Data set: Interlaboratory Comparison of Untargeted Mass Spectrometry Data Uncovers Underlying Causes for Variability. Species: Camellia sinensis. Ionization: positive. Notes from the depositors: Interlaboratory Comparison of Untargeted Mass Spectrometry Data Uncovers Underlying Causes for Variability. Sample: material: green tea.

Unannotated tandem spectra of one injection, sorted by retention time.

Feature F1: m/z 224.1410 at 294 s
79.0549 (87), 91.0559 (50), 93.0710 (297), 97.9697 (93), 101.9502 (179), 121.0661 (346), 141.9348 (43), 141.9572 (51), 142.9778 (54), 165.0552 (999), 166.0591 (93), 182.9635 (43)

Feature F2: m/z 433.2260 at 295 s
111.0444 (58), 155.0707 (999), 156.0740 (99), 173.0814 (251), 217.1073 (290), 261.1319 (60), 345.1557 (66), 389.1811 (278), 390.1836 (58)

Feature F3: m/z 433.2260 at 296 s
111.0442 (74), 155.0704 (999), 156.0763 (72), 173.0812 (238), 174.0866 (50), 217.1058 (223), 261.1255 (55), 261.1417 (53), 345.1505 (62), 389.1785 (241), 390.1890 (68)

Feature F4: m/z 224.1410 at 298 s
79.0547 (61), 93.0700 (349), 101.9494 (162), 119.0493 (81), 121.0653 (221), 141.9588 (44), 165.0556 (999), 166.0590 (91)

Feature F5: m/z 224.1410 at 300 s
79.0546 (66), 93.0703 (329), 97.9688 (92), 101.9515 (142), 119.0502 (45), 121.0647 (438), 165.0548 (999), 166.0603 (117)

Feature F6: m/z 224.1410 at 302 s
79.0546 (76), 91.0546 (45), 93.0696 (321), 97.9688 (51), 101.9507 (185), 121.0652 (269), 165.0552 (999), 166.0582 (96)

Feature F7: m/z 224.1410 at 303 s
79.0533 (66), 93.0707 (325), 97.9693 (56), 101.9506 (133), 121.0659 (255), 122.0700 (53), 165.0554 (999), 166.0582 (77)

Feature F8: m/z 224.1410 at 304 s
60.0813 (43), 79.0549 (72), 93.0705 (311), 97.9703 (50), 101.9498 (147), 119.0517 (56), 121.0659 (284), 137.9658 (47), 165.0544 (999), 166.0605 (98), 182.9583 (41)

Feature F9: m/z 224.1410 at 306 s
79.0536 (87), 91.0536 (54), 93.0707 (377), 97.9686 (69), 101.9490 (150), 121.0643 (399), 138.9693 (55), 165.0553 (999), 166.0599 (101)

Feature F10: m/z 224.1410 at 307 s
79.0550 (83), 93.0705 (262), 94.0747 (49), 97.9684 (52), 101.9498 (185), 121.0644 (295), 165.0549 (999), 166.0575 (102), 182.9620 (40)

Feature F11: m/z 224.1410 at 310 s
79.0557 (75), 93.0701 (299), 101.9505 (160), 121.0650 (303), 165.0551 (999), 166.0603 (59)

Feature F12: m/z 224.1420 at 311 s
58.0647 (46), 60.0816 (41), 79.0549 (62), 93.0710 (356), 94.0727 (43), 97.9683 (55), 101.9500 (131), 119.0503 (55), 121.0651 (230), 165.0553 (999), 166.0587 (100), 187.1297 (122)

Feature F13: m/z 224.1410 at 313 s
58.0640 (45), 79.0556 (68), 91.0548 (46), 93.0705 (296), 97.9676 (48), 101.9499 (181), 121.0655 (309), 165.0550 (999), 166.0597 (80), 187.1300 (257)

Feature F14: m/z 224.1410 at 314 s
79.0559 (76), 91.0546 (59), 93.0697 (384), 97.9674 (55), 101.9511 (137), 119.0499 (47), 121.0649 (299), 165.0554 (999), 166.0586 (92), 182.9621 (45), 187.1300 (40)

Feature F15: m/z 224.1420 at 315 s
58.0657 (41), 79.0549 (102), 93.0700 (351), 97.9685 (44), 101.9495 (189), 121.0650 (355), 122.0697 (60), 165.0555 (999), 166.0579 (124), 182.9622 (56)

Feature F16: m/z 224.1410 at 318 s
58.0650 (68), 79.0543 (83), 93.0711 (386), 95.0853 (60), 97.9701 (82), 101.9503 (211), 121.0644 (333), 138.9680 (58), 141.9359 (46), 165.0558 (999), 166.0607 (107), 175.1468 (61), 193.1603 (42)

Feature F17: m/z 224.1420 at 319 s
58.0658 (45), 79.0542 (89), 93.0708 (332), 95.0838 (42), 101.9503 (171), 119.0483 (50), 121.0655 (321), 165.0550 (999), 166.0584 (100), 175.1504 (44), 182.9670 (43)

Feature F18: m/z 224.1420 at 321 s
79.0531 (88), 93.0706 (284), 95.0876 (45), 97.9701 (43), 101.9492 (125), 121.0654 (246), 165.0554 (999), 166.0592 (106), 193.1606 (40)

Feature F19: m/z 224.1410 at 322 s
79.0537 (89), 93.0704 (354), 101.9514 (184), 119.0499 (49), 121.0650 (275), 165.0553 (999), 166.0602 (134), 182.9644 (48)

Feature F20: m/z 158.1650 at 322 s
57.0705 (41), 102.0918 (999), 103.0950 (74), 117.9586 (77)

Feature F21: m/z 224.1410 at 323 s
93.0700 (291), 95.0858 (44), 101.9506 (168), 119.0501 (51), 121.0652 (273), 165.0558 (999), 166.0575 (72), 175.1492 (46), 193.1612 (45), 207.0331 (156), 208.0345 (71)

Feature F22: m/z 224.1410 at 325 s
79.0540 (105), 93.0706 (410), 97.9684 (55), 101.9509 (199), 121.0656 (321), 141.9591 (42), 165.0552 (999), 166.0586 (92), 207.0347 (94)

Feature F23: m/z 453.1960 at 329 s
111.0454 (45), 149.0239 (42), 155.0709 (999), 156.0744 (99), 193.0496 (437), 194.0529 (46), 237.0759 (536), 238.0791 (61), 281.1025 (211), 347.1114 (59), 365.1235 (139), 409.1500 (820), 410.1530 (176)

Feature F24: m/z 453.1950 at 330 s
111.0446 (54), 155.0710 (999), 156.0747 (64), 193.0492 (450), 194.0486 (41), 237.0764 (507), 238.0795 (89), 281.1002 (204), 282.1089 (54), 347.1105 (73), 365.1237 (188), 409.1483 (783), 410.1507 (131), 413.2611 (63)

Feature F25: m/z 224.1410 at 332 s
83.0855 (128), 93.0704 (114), 100.1125 (999), 101.1150 (62), 101.9518 (50), 121.0651 (126), 143.1186 (331), 165.0553 (337)

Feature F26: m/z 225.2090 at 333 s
83.0860 (100), 100.1126 (999), 101.1159 (64), 121.0655 (41), 143.1183 (317), 165.0551 (127)

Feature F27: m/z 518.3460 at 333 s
69.0437 (84), 104.1067 (674), 109.0979 (65), 133.1059 (76), 135.1249 (92), 149.0954 (106), 166.0739 (70), 181.0275 (107), 184.0744 (999), 185.0781 (105), 187.1496 (78), 189.1629 (103), 197.1264 (87), 219.1690 (71), 243.1096 (67), 249.1587 (64), 263.1091 (104), 331.2296 (91), 385.1841 (64), 419.3336 (177), 500.3093 (234), 502.3259 (67)

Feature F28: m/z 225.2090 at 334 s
79.0561 (44), 83.0850 (123), 93.0709 (164), 100.1127 (999), 101.1158 (87), 101.9503 (119), 121.0653 (218), 143.1188 (274), 165.0549 (608), 166.0594 (89)

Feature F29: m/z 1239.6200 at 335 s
589.3724 (46), 625.1564 (999), 626.1644 (216), 627.1725 (107), 637.4042 (104), 638.4171 (50)

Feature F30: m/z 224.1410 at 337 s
79.0547 (61), 93.0704 (307), 100.1128 (263), 101.9508 (160), 119.0485 (47), 121.0658 (296), 143.1194 (66), 165.0550 (999), 166.0585 (68)

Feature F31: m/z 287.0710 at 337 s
88.0761 (138), 106.0869 (188), 107.0879 (121), 111.0488 (113), 123.0433 (270), 139.0381 (468), 147.0481 (133), 163.0408 (191), 164.9224 (142), 167.0389 (140), 171.1149 (215), 173.0933 (111), 241.0492 (161), 241.2356 (219), 245.2007 (128), 246.0593 (171), 247.1663 (176), 249.0444 (999), 268.9800 (113)

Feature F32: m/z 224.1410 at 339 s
60.0820 (48), 79.0538 (70), 93.0705 (375), 100.1120 (203), 101.9508 (151), 119.0498 (55), 121.0646 (352), 122.0690 (51), 143.1186 (41), 165.0554 (999), 166.0568 (98)

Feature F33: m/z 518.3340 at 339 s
104.1077 (229), 184.0782 (341), 189.1614 (42), 201.1217 (53), 419.3322 (96), 420.3340 (50), 479.1541 (999), 480.1551 (244), 481.0590 (54), 500.3242 (155), 501.3267 (55)

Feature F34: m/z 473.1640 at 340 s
149.0243 (83), 193.0507 (57), 341.0658 (176), 342.0687 (41), 385.0926 (412), 386.0943 (98), 429.1190 (999), 430.1225 (239), 431.1243 (58)

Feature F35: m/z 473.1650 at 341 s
149.0233 (86), 193.0501 (50), 341.0657 (188), 385.0916 (445), 386.0953 (94), 429.1180 (999), 430.1211 (255), 431.1231 (43)

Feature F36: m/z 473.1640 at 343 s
149.0247 (50), 193.0500 (82), 341.0614 (171), 342.0674 (42), 385.0897 (477), 386.0954 (96), 429.1172 (999), 430.1213 (264), 431.1194 (40)

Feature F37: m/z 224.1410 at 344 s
79.0555 (83), 93.0702 (325), 100.1132 (97), 101.9512 (186), 121.0649 (348), 165.0550 (999), 166.0597 (76)

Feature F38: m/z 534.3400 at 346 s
104.1072 (383), 144.0749 (84), 159.0680 (86), 171.0995 (62), 184.0751 (979), 191.1837 (61), 245.1379 (91), 291.0447 (70), 346.1323 (85), 419.3363 (77), 435.3226 (66), 437.3402 (396), 455.3444 (61), 458.3301 (62), 465.1019 (82), 495.1163 (275), 495.3042 (84), 500.3146 (69), 515.4070 (71), 518.3196 (302), 519.3403 (135), 520.3407 (999)

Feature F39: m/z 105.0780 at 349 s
66.0357 (210), 77.0400 (947), 78.0397 (84), 79.0547 (900), 81.9860 (51), 85.0075 (70), 103.0550 (999)

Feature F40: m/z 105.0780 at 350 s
66.0334 (262), 77.0394 (999), 79.0519 (288), 80.0514 (246), 84.8912 (82), 88.0742 (93), 103.0547 (256)

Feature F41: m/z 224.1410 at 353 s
79.0536 (83), 93.0696 (400), 100.1143 (60), 101.9493 (177), 119.0495 (46), 121.0654 (282), 165.0559 (999), 166.0597 (100)

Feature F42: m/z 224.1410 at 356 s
79.0539 (54), 93.0701 (301), 100.1118 (86), 101.9504 (165), 121.0657 (218), 165.0555 (999), 166.0590 (99)

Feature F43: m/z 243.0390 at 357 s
72.0444 (999), 73.0474 (45), 76.0221 (164), 88.0227 (50), 133.0534 (144), 136.0225 (135), 147.0579 (44), 149.0296 (179), 150.0016 (61), 153.9782 (657), 154.9834 (161), 162.0798 (401), 163.0863 (93), 164.0412 (258), 178.0551 (75), 179.0638 (753), 180.0669 (111), 194.0492 (59), 195.0587 (339), 196.0613 (64), 197.9693 (96), 225.0165 (76)

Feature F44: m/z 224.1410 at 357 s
79.0546 (72), 93.0703 (333), 100.1132 (50), 101.9518 (129), 119.0498 (57), 121.0652 (262), 165.0548 (999), 166.0589 (116)

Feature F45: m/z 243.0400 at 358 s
72.0441 (863), 76.0225 (196), 88.0215 (45), 119.0516 (55), 133.0503 (125), 136.0215 (82), 149.0313 (215), 153.9787 (690), 154.9847 (159), 155.9768 (67), 162.0790 (438), 163.0863 (125), 164.0408 (413), 178.0586 (111), 179.0647 (999), 180.0615 (111), 181.0623 (60), 194.0518 (66), 195.0591 (381), 196.0634 (56), 197.9658 (129), 225.0157 (92)

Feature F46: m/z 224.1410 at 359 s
58.0639 (42), 79.0551 (69), 93.0707 (278), 100.1113 (48), 101.9495 (140), 119.0487 (65), 121.0652 (296), 137.9655 (42), 165.0554 (999), 166.0586 (135)

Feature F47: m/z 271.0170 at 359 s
72.0445 (999), 73.0473 (51), 165.9778 (80), 225.9453 (158)

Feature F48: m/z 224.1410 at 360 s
79.0549 (56), 93.0702 (302), 100.1109 (89), 101.9512 (233), 119.0489 (62), 121.0651 (236), 165.0549 (999), 165.9786 (180), 166.0575 (75)

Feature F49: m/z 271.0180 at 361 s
72.0448 (999), 73.0479 (43), 165.9785 (80), 225.9449 (142)

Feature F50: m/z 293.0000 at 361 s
72.0428 (114), 81.0686 (118), 109.1016 (254), 119.0504 (382), 125.0575 (122), 129.0713 (199), 133.1000 (240), 142.0729 (149), 157.1018 (999), 158.1048 (214), 162.1308 (170), 168.1089 (115), 175.1126 (116), 183.1148 (183), 234.1268 (118), 245.1297 (182), 256.2660 (162), 275.1729 (122), 275.2008 (143), 277.0051 (139), 277.2104 (220), 278.2225 (151)

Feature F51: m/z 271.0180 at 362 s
72.0446 (999), 165.9789 (79), 225.9450 (141)

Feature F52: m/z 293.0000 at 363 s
93.0697 (449), 95.0844 (493), 109.0992 (379), 113.0922 (277), 129.0692 (280), 133.0971 (299), 135.1212 (229), 136.9337 (254), 145.1022 (362), 147.1130 (226), 155.1396 (261), 157.1019 (724), 163.1482 (579), 173.1320 (207), 174.1411 (206), 249.1859 (239), 251.0351 (222), 256.2535 (264), 275.1973 (267), 277.2146 (999), 278.2184 (235), 279.1883 (270)

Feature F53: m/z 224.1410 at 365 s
79.0545 (84), 93.0704 (310), 100.1132 (63), 101.9504 (230), 121.0664 (288), 142.9757 (60), 165.0555 (999), 166.0580 (99)

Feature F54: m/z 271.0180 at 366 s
72.0446 (999), 73.0471 (59), 97.0288 (47), 109.1043 (50), 113.0955 (41), 121.1022 (52), 135.1178 (46), 139.0726 (40), 165.9799 (95), 169.1058 (49), 169.1392 (161), 171.1122 (44), 213.9796 (50), 225.9426 (116), 225.9546 (53), 230.2513 (62), 231.2055 (54)

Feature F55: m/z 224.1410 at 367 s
79.0556 (71), 93.0702 (410), 100.1122 (65), 101.9507 (193), 119.0483 (45), 121.0651 (390), 122.0673 (40), 137.9644 (43), 165.0548 (999), 166.0583 (118)

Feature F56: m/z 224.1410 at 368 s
79.0546 (80), 93.0704 (363), 101.9506 (184), 121.0654 (305), 142.9768 (42), 165.0552 (999), 166.0592 (116)

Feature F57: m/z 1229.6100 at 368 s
159.1253 (147), 264.1861 (153), 317.1628 (169), 321.0887 (144), 367.1142 (227), 448.7513 (156), 477.3295 (175), 625.1612 (999), 644.7662 (212), 659.1208 (270), 663.1627 (227), 823.8730 (163), 893.9211 (156), 977.0248 (147), 1019.2357 (153), 1028.2782 (193), 1091.9236 (279), 1126.4672 (144), 1211.5178 (181), 1214.4680 (150), 1223.5706 (156), 1225.4675 (246)

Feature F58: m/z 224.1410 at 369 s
79.0541 (123), 93.0702 (352), 100.1119 (59), 101.9506 (147), 119.0509 (42), 121.0642 (293), 137.9659 (41), 165.0554 (999), 166.0573 (78)

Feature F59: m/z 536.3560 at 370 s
86.0929 (83), 93.0652 (82), 104.1089 (880), 131.0541 (107), 135.1173 (88), 147.1170 (88), 184.0611 (210), 184.0732 (999), 185.0777 (102), 201.1646 (82), 203.1412 (87), 211.1519 (100), 245.1548 (191), 258.1176 (99), 399.2968 (117), 417.2961 (175), 417.3218 (227), 435.3244 (146), 435.3480 (92), 437.3404 (95), 518.3231 (388), 519.3359 (92)

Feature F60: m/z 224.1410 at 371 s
79.0550 (111), 93.0703 (302), 100.1140 (45), 101.9492 (114), 121.0646 (230), 165.0550 (999), 166.0568 (73)

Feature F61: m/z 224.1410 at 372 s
79.0541 (80), 93.0701 (350), 94.0718 (41), 100.1128 (56), 101.9492 (121), 119.0481 (67), 121.0659 (275), 165.0555 (999), 166.0583 (119)

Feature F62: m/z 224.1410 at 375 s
79.0539 (100), 91.0544 (53), 93.0713 (310), 101.9510 (121), 119.0496 (70), 121.0652 (365), 165.0556 (999), 166.0600 (120)

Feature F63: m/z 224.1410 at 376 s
79.0539 (62), 93.0705 (309), 100.1134 (46), 101.9492 (106), 121.0647 (296), 165.0556 (999), 166.0566 (98)
